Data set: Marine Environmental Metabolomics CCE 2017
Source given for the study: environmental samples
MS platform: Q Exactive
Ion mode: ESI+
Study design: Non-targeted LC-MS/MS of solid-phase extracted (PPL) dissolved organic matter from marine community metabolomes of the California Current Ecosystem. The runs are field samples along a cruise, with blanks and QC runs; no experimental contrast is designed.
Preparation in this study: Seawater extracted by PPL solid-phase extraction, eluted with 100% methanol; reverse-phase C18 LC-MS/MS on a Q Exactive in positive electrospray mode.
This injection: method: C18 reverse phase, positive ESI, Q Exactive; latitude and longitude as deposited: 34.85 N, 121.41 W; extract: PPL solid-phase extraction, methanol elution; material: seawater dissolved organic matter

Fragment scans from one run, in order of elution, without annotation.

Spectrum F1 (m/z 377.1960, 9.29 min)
[93.0701,14] [95.0856,16] [107.0855,14] [109.0649,17] [133.1012,13] [145.1014,21] [159.1171,16] [161.0965,15] [171.1174,15] [183.1169,14] [187.1115,13] [197.1327,21] [199.1113,11] [211.1491,13] [213.1273,12] [215.1072,14] [225.1280,23] [229.1227,15] [243.1376,25] [253.1590,15] [257.1543,23] [267.1382,23] [271.1324,15] [271.1687,16] [281.1542,17] [285.1488,23] [299.1270,13] [299.1638,38] [313.1794,14] [317.1738,22] [327.1589,22] [341.1735,12] [345.1330,15] [345.1701,19] [359.1859,32] [377.1945,100].

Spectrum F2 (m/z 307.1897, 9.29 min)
[81.0702,19] [95.0856,16] [105.0701,17] [107.0856,20] [109.0651,18] [119.0856,22] [121.1015,19] [123.0804,15] [131.0856,22] [133.1016,19] [145.1012,29] [147.1172,21] [159.1173,25] [161.0964,21] [163.1120,18] [173.0965,28] [173.1324,23] [175.1120,16] [187.1123,29] [201.1273,17] [205.1228,18] [215.1066,23] [215.1434,17] [219.1379,24] [229.1231,27] [231.1388,15] [247.1337,33] [247.1691,19] [261.1501,15] [261.1861,27] [271.1691,21] [275.1278,26] [275.1631,15] [289.1437,19] [289.1798,45] [307.1895,100].

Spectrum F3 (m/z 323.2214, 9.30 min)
[79.0545,12] [81.0701,24] [85.0650,11] [91.0542,32] [93.0699,22] [95.0854,17] [99.0805,14] [105.0700,32] [107.0856,21] [109.1015,12] [117.0696,11] [119.0856,39] [121.1013,49] [129.0700,10] [131.0856,32] [133.1012,97] [135.0806,11] [135.1168,33] [143.0856,12] [145.1012,36] [147.1169,74] [149.0958,13] [157.1014,24] [159.1171,14] [161.1321,11] [171.1169,33] [185.1326,16] [189.1284,10] [189.1633,11] [203.1441,15] [203.1797,22] [213.1639,91] [231.1745,100] [245.1538,10] [291.1592,12] [323.2209,58].

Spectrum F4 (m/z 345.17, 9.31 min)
[95.0494,10] [95.0854,11] [107.0856,11] [109.0649,12] [109.1011,6] [119.0858,12] [147.0805,6] [157.1013,13] [169.1017,14] [171.1164,11] [183.1166,12] [185.0960,12] [187.1113,6] [199.1118,10] [211.1115,13] [225.1281,18] [225.1643,11] [229.1219,10] [239.1063,10] [239.1435,17] [243.1012,9] [243.1399,8] [253.1221,10] [257.1537,6] [267.1378,14] [271.1706,10] [281.1527,6] [285.1479,18] [285.1852,13] [299.1642,14] [299.2001,16] [313.1434,14] [313.1792,12] [327.1594,23] [327.1962,19] [345.1678,100].

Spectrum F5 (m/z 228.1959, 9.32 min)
[81.0701,35] [83.0857,38] [85.0648,7] [87.0442,3] [91.0540,6] [93.0698,9] [95.0856,100] [97.0647,8] [97.1013,26] [105.0698,7] [105.9349,3] [107.0856,9] [109.1012,54] [111.0804,9] [111.1168,6] [119.0856,18] [121.1011,5] [123.0802,3] [123.1170,5] [128.9508,6] [129.0906,3] [133.1012,20] [135.1170,6] [137.0962,8] [146.9613,6] [147.1167,13] [149.1328,7] [151.1479,12] [163.9406,17] [163.9645,5] [175.1482,69] [181.9514,16] [186.9563,9] [193.1585,32] [211.1693,10] [228.1980,15].

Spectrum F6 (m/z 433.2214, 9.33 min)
[93.0697,12] [95.0857,8] [107.0855,9] [109.0652,8] [119.0860,16] [121.1010,8] [123.0807,8] [135.0807,8] [143.0859,7] [145.1013,7] [147.1167,7] [157.1014,7] [171.1166,7] [173.0967,7] [173.1324,7] [175.1116,8] [183.1170,13] [191.1075,7] [203.1065,8] [211.1127,18] [213.1277,7] [215.1068,8] [225.1274,12] [229.1225,8] [231.1378,7] [239.1441,9] [281.1186,8] [309.1513,9] [309.1837,7] [341.1749,14] [355.1902,19] [397.1617,14] [401.1529,7] [401.1958,20] [415.2086,16] [433.2249,100].

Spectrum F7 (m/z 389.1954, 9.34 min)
[93.0700,7] [95.0492,4] [105.0701,9] [107.0856,10] [109.1012,8] [119.0857,7] [121.1014,9] [147.0811,4] [159.0808,4] [169.1017,4] [171.1169,8] [173.0967,8] [185.1329,5] [187.1118,7] [189.0907,7] [199.1115,8] [209.1329,8] [211.1118,8] [241.1225,7] [251.1440,9] [265.1588,7] [269.1169,10] [283.1699,11] [297.1477,9] [311.1633,15] [311.1971,5] [325.1795,7] [329.1371,7] [329.1738,11] [339.1584,8] [343.1923,7] [353.1749,7] [357.1698,15] [371.1846,12] [371.2231,8] [389.1939,100].

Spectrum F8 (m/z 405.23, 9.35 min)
[81.0701,64] [91.0543,54] [93.0698,34] [105.0696,47] [107.0856,63] [109.0649,60] [119.0857,61] [123.0808,32] [133.1011,54] [145.1016,56] [157.1011,30] [159.1167,49] [175.1124,52] [183.1168,33] [185.1331,33] [187.1119,30] [211.1114,48] [225.1285,61] [239.1071,29] [243.1383,31] [253.1215,31] [257.1538,29] [281.1546,33] [295.1319,60] [295.1658,38] [313.1430,57] [327.1575,66] [327.1962,60] [345.1701,64] [355.1549,55] [369.1684,59] [369.2085,34] [373.1628,82] [373.2029,46] [387.2196,69] [405.2251,100].

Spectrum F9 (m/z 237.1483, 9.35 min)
[83.0857,7] [85.0285,9] [95.0855,4] [109.0649,5] [113.0234,100] [121.1013,4] [125.1326,16] [131.0341,3] [137.0598,9] [155.0704,9] [219.1381,4] [237.1485,25].

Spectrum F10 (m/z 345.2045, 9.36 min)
[107.0855,5] [109.0647,4] [119.0858,5] [131.0854,3] [145.1014,2] [147.0804,5] [147.1174,4] [157.1013,6] [159.1168,5] [161.0963,2] [171.1177,4] [183.1171,4] [187.1118,4] [197.0961,4] [197.1321,4] [199.1120,4] [211.1117,6] [215.1065,4] [225.0912,4] [225.1282,6] [225.1636,2] [239.1436,8] [243.1387,4] [267.1377,6] [271.1685,5] [281.1533,5] [285.1488,7] [285.1858,4] [295.1694,5] [299.1631,6] [299.1987,4] [313.1425,7] [313.1796,8] [327.1588,8] [327.1960,7] [345.2048,100].

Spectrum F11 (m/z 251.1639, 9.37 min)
[81.0701,13] [93.0699,10] [95.0855,19] [105.0696,17] [107.0854,19] [109.1013,64] [119.0853,18] [121.1011,12] [123.1169,25] [131.0854,17] [133.1015,15] [135.0805,23] [137.0960,9] [145.1014,17] [147.1170,11] [149.0963,18] [151.0755,23] [159.0808,9] [159.1167,17] [163.0751,10] [163.1120,17] [163.1481,9] [173.0960,10] [173.1328,22] [177.0913,32] [177.1273,12] [187.1482,17] [189.1642,10] [191.1066,29] [191.1432,35] [201.1272,10] [215.1431,12] [219.1016,12] [219.1382,32] [233.1539,100] [251.1642,55].

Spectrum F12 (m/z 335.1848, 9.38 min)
[107.0855,39] [109.0648,29] [119.0855,30] [121.1011,33] [123.0805,26] [131.0854,30] [133.1013,32] [145.1014,32] [147.1168,30] [157.1010,26] [159.0808,26] [159.1170,35] [171.1167,28] [173.0967,40] [173.1325,36] [183.1169,29] [185.1324,27] [187.1118,29] [187.1480,29] [201.1278,35] [215.1073,53] [215.1433,39] [229.1229,29] [229.1587,34] [239.1425,29] [243.1009,27] [243.1389,46] [257.1539,61] [271.1687,31] [275.1284,47] [275.1624,45] [285.1476,28] [289.1787,28] [303.1584,63] [317.1745,45] [335.1846,100].

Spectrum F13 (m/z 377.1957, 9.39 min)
[107.0857,17] [109.0650,12] [119.0858,15] [135.0805,11] [145.1013,13] [149.0963,13] [161.0963,13] [171.1169,14] [183.1172,13] [185.1329,12] [187.1120,12] [191.1067,12] [197.1331,13] [211.1120,14] [211.1490,12] [215.1069,12] [225.1273,12] [229.1225,15] [239.1444,20] [243.1015,11] [243.1382,13] [253.1585,14] [257.1538,13] [267.1389,13] [271.1700,16] [281.1541,15] [285.1478,17] [299.1634,22] [313.1795,15] [317.1745,21] [327.1589,15] [331.1912,14] [345.1698,31] [345.2089,11] [359.1854,27] [377.1946,100].

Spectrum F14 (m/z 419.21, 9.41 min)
[93.0700,4] [95.0494,4] [97.0650,5] [105.0698,8] [107.0854,9] [109.0650,10] [109.1013,11] [119.0857,8] [121.1013,8] [133.1013,9] [135.0807,4] [137.0963,4] [145.1018,9] [157.1016,9] [159.1173,4] [171.1168,5] [181.1010,5] [195.1170,4] [197.1335,5] [203.1061,4] [207.1177,4] [211.1114,7] [211.1483,5] [213.1277,8] [229.1227,4] [281.1529,8] [299.1617,4] [309.1490,5] [341.1743,7] [355.1914,4] [359.1856,8] [383.1832,8] [387.1807,12] [401.1924,4] [401.2344,5] [419.2102,100].

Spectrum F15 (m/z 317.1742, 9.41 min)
[81.0701,9] [93.0700,9] [107.0491,12] [107.0856,11] [119.0858,10] [123.0804,8] [129.0546,12] [133.1013,8] [137.0963,8] [145.1014,13] [157.1017,11] [159.1169,9] [171.1169,12] [173.0963,10] [175.1122,10] [183.1170,9] [187.1118,8] [197.1332,10] [211.1489,14] [213.1273,9] [215.1071,8] [215.1432,8] [225.1279,8] [225.1646,8] [229.1585,10] [239.1067,8] [239.1440,11] [243.1379,11] [253.1590,8] [257.1172,11] [257.1537,42] [271.1694,21] [285.1481,13] [299.1635,27] [299.2001,16] [317.1736,100].

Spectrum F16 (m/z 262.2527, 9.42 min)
[79.0545,3] [81.0702,16] [83.0855,3] [84.0806,3] [90.0266,2] [91.0544,2] [93.0700,11] [95.0856,19] [105.0700,14] [107.0855,22] [109.1011,4] [119.0853,12] [121.1010,13] [123.1165,3] [124.1122,9] [133.1014,7] [135.1168,8] [138.1277,4] [147.1168,3] [149.1325,4] [171.0135,2] [245.2265,9] [262.2528,100].

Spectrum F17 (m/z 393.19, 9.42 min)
[81.0700,8] [95.0855,16] [107.0856,14] [109.1014,14] [119.0857,15] [123.0805,15] [131.0860,12] [133.1008,12] [145.1015,13] [147.0807,13] [157.1014,14] [159.1171,8] [171.1174,13] [173.0963,12] [175.1118,8] [191.1071,8] [199.1118,14] [203.1066,8] [213.1277,13] [237.1276,12] [241.1223,13] [245.1185,8] [255.1383,15] [283.1335,13] [283.1678,10] [297.1843,14] [301.1438,13] [315.1578,14] [315.1957,13] [333.1699,16] [357.1670,17] [357.2059,10] [361.1647,22] [361.2021,13] [375.2188,8] [393.1899,100].

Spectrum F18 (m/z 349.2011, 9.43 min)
[81.0700,24] [95.0856,42] [107.0855,29] [119.0856,28] [121.1015,28] [143.0856,30] [145.1011,37] [147.0803,24] [157.1012,36] [159.1172,36] [171.1170,36] [173.0960,38] [173.1331,24] [187.1113,41] [197.1325,24] [199.1484,24] [201.1271,24] [211.1127,26] [211.1491,26] [229.1227,40] [243.1377,30] [257.1169,26] [257.1542,31] [271.1351,37] [271.1678,49] [285.1845,35] [289.1432,43] [289.1797,35] [299.1638,37] [303.1945,34] [305.1724,42] [308.1262,25] [313.1787,31] [317.1744,49] [331.1901,64] [349.2007,100].

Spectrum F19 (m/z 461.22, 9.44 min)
[81.0701,4] [91.0541,4] [93.0702,5] [95.0856,5] [105.0700,6] [107.0859,11] [109.0649,5] [109.1012,4] [121.1013,6] [123.0805,4] [123.1168,4] [131.0861,5] [133.1016,6] [135.0806,4] [137.0596,4] [143.0860,4] [145.1010,4] [149.0969,5] [157.1013,4] [159.0799,4] [159.1169,5] [171.1167,5] [173.0963,5] [187.1120,4] [189.1290,4] [191.1064,4] [197.1324,4] [199.1116,5] [225.1279,5] [229.0862,4] [245.1149,4] [429.1892,11] [443.1023,4] [443.2455,5] [447.3460,5] [461.2198,100].

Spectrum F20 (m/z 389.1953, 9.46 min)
[81.0701,4] [95.0856,6] [105.0701,4] [107.0858,8] [119.0856,7] [121.1015,7] [123.0805,7] [133.1011,6] [157.1016,6] [169.1016,4] [171.1172,6] [173.0961,4] [183.1171,7] [189.0905,6] [197.1328,4] [223.1485,4] [237.1290,4] [241.1219,6] [269.1176,4] [269.1530,7] [279.1373,7] [283.1702,7] [297.1481,7] [311.1640,9] [311.1997,6] [325.1797,6] [329.1747,8] [343.1907,4] [343.2273,6] [353.1730,8] [357.1317,5] [357.1692,10] [357.2058,5] [371.1849,9] [371.2259,12] [389.1948,100].

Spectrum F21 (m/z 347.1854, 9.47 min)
[93.0700,13] [95.0855,16] [105.0700,14] [107.0856,18] [109.1012,14] [118.0863,20] [119.0854,23] [121.0648,15] [121.1014,18] [133.1010,16] [145.1012,15] [157.1017,20] [159.1177,20] [169.1017,14] [171.1167,25] [185.1323,15] [199.1121,15] [201.1281,13] [209.1328,15] [213.1276,14] [227.1069,16] [227.1431,17] [231.1384,14] [255.1024,14] [255.1381,23] [269.1535,22] [273.1482,19] [283.1681,17] [287.1277,14] [287.1639,26] [297.1488,17] [301.1794,26] [311.1631,18] [315.1579,29] [329.1745,38] [347.1845,100].

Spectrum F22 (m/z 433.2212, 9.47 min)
[81.0700,8] [93.0700,8] [95.0856,7] [97.0650,8] [105.0699,8] [107.0855,14] [109.0648,7] [109.1014,13] [119.0858,8] [121.0650,8] [121.1012,15] [123.0804,7] [133.1012,12] [135.0805,15] [145.1017,14] [147.1168,8] [149.0965,12] [157.1012,7] [159.0806,7] [159.1174,7] [183.1177,8] [185.1329,7] [241.1227,13] [267.1382,7] [281.1519,7] [295.1692,16] [309.1855,8] [323.1629,14] [337.1799,7] [355.1898,8] [373.2021,8] [389.1926,7] [397.1589,8] [401.1950,15] [415.2107,14] [433.2245,100].

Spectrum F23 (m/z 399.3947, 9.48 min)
[81.0702,3] [83.0855,3] [93.0700,6] [95.0856,6] [100.1121,58] [101.0598,4] [107.0856,6] [111.0442,3] [117.1389,11] [119.0858,7] [121.1011,4] [129.0548,4] [145.1015,6] [151.0759,3] [159.0811,3] [159.1171,3] [173.1328,3] [175.0755,3] [197.0965,6] [209.1328,6] [215.1073,6] [246.0873,6] [247.1322,3] [255.1376,4] [339.1963,3] [363.1794,4] [364.3602,7] [381.3103,6] [381.3845,100] [399.3944,46].

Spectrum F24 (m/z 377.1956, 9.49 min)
[93.0698,14] [95.0855,15] [123.0803,13] [131.0857,14] [145.1013,13] [151.1118,13] [153.0912,20] [157.1013,16] [159.1172,20] [171.1167,14] [173.1327,22] [185.1330,13] [187.1119,14] [189.0909,14] [193.0860,21] [197.1325,16] [201.1276,13] [211.1120,15] [215.1069,13] [215.1440,14] [225.1278,16] [239.1431,17] [243.1374,13] [257.1544,18] [267.1387,13] [271.1685,23] [281.1532,14] [285.1487,23] [299.1607,24] [317.1371,18] [317.1757,14] [327.1586,22] [345.1692,29] [359.1842,29] [359.2225,14] [377.1938,100].

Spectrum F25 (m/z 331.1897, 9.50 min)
[81.0702,14] [91.0543,10] [93.0700,10] [95.0856,26] [107.0856,15] [109.1012,12] [131.0857,12] [133.1012,11] [143.0858,19] [145.1011,12] [155.0863,10] [157.1017,16] [169.1010,15] [171.1171,18] [173.0965,11] [183.1165,19] [185.1329,11] [187.1120,12] [197.0961,13] [197.1331,13] [211.1116,14] [211.1485,15] [213.1282,10] [225.1277,14] [225.1645,10] [229.1229,11] [239.1804,10] [253.1590,11] [257.1541,13] [271.1327,16] [271.1687,22] [285.1847,23] [299.1276,11] [299.1642,14] [313.1794,31] [331.1896,100].

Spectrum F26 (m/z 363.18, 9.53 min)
[107.0856,25] [109.0650,16] [119.0856,17] [133.1008,15] [135.0802,16] [145.1012,13] [157.1014,19] [159.1174,24] [161.0962,13] [171.1167,15] [173.0962,17] [183.1169,19] [185.0962,14] [185.1326,14] [187.1115,14] [197.0959,14] [197.1322,17] [211.1115,16] [213.1283,14] [225.1276,22] [229.1219,13] [243.1384,29] [257.1536,15] [271.1320,15] [285.1486,22] [285.1841,29] [303.1587,26] [313.1425,14] [313.1802,18] [317.2111,16] [327.1574,16] [331.1569,29] [331.1869,29] [345.1698,16] [345.2063,16] [363.1778,100].

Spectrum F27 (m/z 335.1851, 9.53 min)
[93.0700,33] [107.0856,24] [119.0858,30] [121.1011,24] [123.0806,30] [131.0857,21] [133.1010,25] [143.0858,21] [145.1014,28] [157.1013,23] [159.1172,35] [161.0961,23] [171.1166,39] [173.0962,31] [173.1328,22] [183.1167,24] [185.1328,24] [187.1115,37] [187.1486,21] [197.1329,32] [201.1280,25] [215.1066,23] [215.1433,29] [229.1227,24] [229.1587,25] [243.1375,35] [257.1533,46] [261.1493,21] [275.1278,28] [275.1638,50] [285.1478,28] [289.1798,24] [299.1636,27] [303.1588,52] [317.1750,43] [335.1837,100].

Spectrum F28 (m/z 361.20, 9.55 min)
[93.0701,19] [105.0702,15] [107.0857,21] [119.0856,18] [121.1014,20] [133.1015,18] [135.0807,15] [145.1013,16] [157.1015,17] [159.1171,19] [165.0916,16] [171.1170,21] [173.0963,17] [175.1122,14] [195.1169,22] [197.1326,15] [209.1327,16] [213.1277,23] [223.1489,15] [241.1228,21] [241.1584,14] [255.1382,16] [265.1592,17] [269.1535,20] [283.1328,18] [283.1691,42] [297.1838,15] [301.1430,18] [301.1796,25] [311.1648,20] [315.1576,16] [315.1957,28] [329.1367,15] [329.1742,41] [343.1911,34] [361.2009,100].

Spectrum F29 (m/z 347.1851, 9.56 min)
[81.0702,13] [93.0700,12] [107.0854,17] [123.0804,12] [131.0856,13] [145.1013,13] [149.0963,12] [157.1013,12] [171.1173,19] [173.0966,14] [185.0966,12] [185.1327,15] [187.1118,13] [199.1126,13] [213.0913,12] [213.1275,14] [223.1491,12] [227.1424,19] [229.1224,12] [241.1223,12] [241.1585,17] [251.1793,16] [255.1382,20] [269.1533,26] [269.1903,12] [273.1486,14] [283.1687,13] [287.1639,25] [297.1486,14] [301.1799,15] [311.1635,14] [315.1582,28] [315.1961,43] [329.1750,29] [329.2126,11] [347.1842,100].

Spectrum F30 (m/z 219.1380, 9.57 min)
[105.0698,9] [107.0856,5] [117.0697,5] [119.0856,8] [131.0855,24] [133.1009,6] [145.1014,28] [147.1169,5] [149.0962,5] [159.0804,11] [159.1168,16] [163.0755,7] [173.1325,100] [177.0917,9] [191.1431,15] [201.1272,7] [219.1380,86].

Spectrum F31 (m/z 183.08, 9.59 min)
[90.9477,7] [95.0492,4] [105.0335,100] [113.9637,82] [131.9742,46] [141.9586,12] [154.9903,5] [159.9692,17] [183.0805,23].

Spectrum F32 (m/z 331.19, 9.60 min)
[81.0701,14] [93.0699,12] [95.0854,13] [105.0701,16] [107.0858,12] [119.0855,15] [135.0804,10] [143.0861,11] [145.1014,13] [157.1012,19] [159.1169,15] [169.1016,11] [171.1169,13] [173.0959,11] [187.1118,13] [197.1326,15] [211.1118,12] [211.1479,11] [225.1268,18] [225.1637,12] [229.1225,15] [239.1429,13] [243.1380,15] [253.1226,11] [253.1581,12] [257.1529,11] [267.1739,16] [271.1333,14] [271.1689,37] [285.1844,42] [295.1678,14] [299.1276,11] [299.1636,16] [313.1431,11] [313.1790,50] [331.1893,100].

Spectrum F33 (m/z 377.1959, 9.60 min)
[95.0856,13] [107.0853,13] [119.0854,15] [121.1010,16] [133.1014,15] [145.1007,12] [147.0804,15] [149.0965,15] [157.1010,12] [159.0801,14] [159.1170,13] [169.1012,12] [171.1168,17] [183.1170,17] [187.1114,16] [189.0910,14] [197.0963,13] [197.1329,15] [217.1223,12] [225.1279,16] [229.1224,13] [239.1431,16] [243.1378,19] [257.1536,22] [271.1693,19] [281.1535,12] [285.1478,22] [299.1632,26] [313.1780,13] [317.1733,24] [327.1588,23] [331.1909,13] [341.1740,16] [345.1694,28] [359.1852,24] [377.1938,100].

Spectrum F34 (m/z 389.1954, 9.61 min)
[93.0699,4] [95.0491,4] [107.0859,6] [109.0651,4] [119.0857,8] [123.0800,4] [133.1013,4] [149.0964,8] [159.1172,4] [163.1114,4] [171.1170,4] [173.0963,8] [173.1324,7] [185.0960,3] [201.0913,3] [201.1283,4] [209.1334,7] [223.1116,4] [223.1490,6] [237.1286,4] [255.1388,8] [269.1546,6] [283.1684,7] [297.1490,10] [311.1632,12] [311.1992,6] [315.1587,5] [325.2160,7] [329.1761,6] [339.1601,4] [353.1746,4] [357.1693,9] [357.2094,4] [371.1847,7] [371.2234,10] [389.1938,100].

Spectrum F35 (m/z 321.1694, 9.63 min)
[81.0701,15] [83.0493,30] [95.0857,19] [105.0699,15] [107.0855,21] [109.1014,16] [119.0856,30] [123.0805,19] [133.1013,40] [145.1012,21] [147.1168,20] [149.0965,20] [157.1016,23] [159.1171,19] [161.0965,28] [173.0962,19] [173.1326,25] [175.1121,15] [187.1117,19] [201.1279,30] [205.0864,17] [215.1428,22] [219.1383,16] [225.1275,20] [229.1225,26] [229.1591,16] [243.1381,36] [257.1542,16] [261.1482,28] [261.1847,17] [285.1482,22] [289.1427,24] [289.1793,17] [303.1585,55] [303.1951,24] [321.1687,100].

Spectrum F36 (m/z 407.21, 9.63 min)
[83.0493,12] [93.0698,13] [95.0855,27] [107.0858,24] [109.0649,24] [119.0856,28] [121.0647,15] [121.1011,25] [123.0804,27] [133.1008,26] [145.1013,14] [159.1168,29] [161.0964,14] [171.1167,31] [173.0959,15] [187.1123,14] [199.1117,30] [199.1481,13] [213.1278,16] [225.1280,14] [227.1067,13] [227.1435,13] [255.1382,29] [269.1534,33] [283.1699,26] [301.1790,15] [311.1638,12] [315.1573,13] [329.1741,32] [347.1871,36] [357.1679,15] [371.1435,16] [371.1830,33] [375.1801,25] [389.1954,13] [407.2135,100].

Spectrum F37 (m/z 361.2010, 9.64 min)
[81.0702,16] [93.0700,17] [95.0857,14] [97.0649,13] [105.0701,14] [107.0857,18] [119.0855,16] [121.1012,18] [133.1015,14] [135.0804,16] [159.0807,13] [159.1171,18] [161.0961,13] [171.1175,15] [183.1174,15] [195.1169,13] [203.1070,13] [209.1324,16] [213.1275,13] [223.1481,14] [227.1070,14] [241.1589,15] [255.1378,15] [255.1732,14] [265.1588,14] [269.1541,17] [283.1691,33] [301.1437,14] [301.1800,25] [311.1647,16] [315.1950,21] [325.1797,14] [329.1375,17] [329.1747,37] [343.1907,39] [361.2006,100].

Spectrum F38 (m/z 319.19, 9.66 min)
[81.0700,13] [93.0699,17] [105.0699,20] [107.0858,18] [109.1013,16] [119.0857,15] [121.1012,13] [133.1012,18] [135.0802,13] [143.0854,18] [145.1014,16] [157.1012,25] [159.1169,22] [171.1172,24] [185.0959,16] [185.1325,15] [189.0911,14] [199.1120,20] [199.1479,22] [203.1064,13] [213.1274,16] [217.1221,21] [227.1081,18] [227.1429,15] [231.1388,16] [241.1227,14] [241.1586,18] [245.1173,16] [259.1331,24] [259.1686,19] [273.1848,30] [283.1688,14] [287.1272,28] [287.1634,20] [301.1798,34] [319.1894,100].

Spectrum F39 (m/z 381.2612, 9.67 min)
[105.0698,1] [107.0854,1] [119.0856,1] [123.0804,1] [127.0368,2] [129.0481,2] [145.0428,5] [151.0755,1] [171.0629,22] [173.0785,3] [207.1384,1] [345.1698,1] [349.1649,1] [363.3201,1] [381.2614,100].

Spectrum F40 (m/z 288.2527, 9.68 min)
[88.0758,53] [106.0863,100] [227.2009,25] [270.2431,3] [288.2508,18].
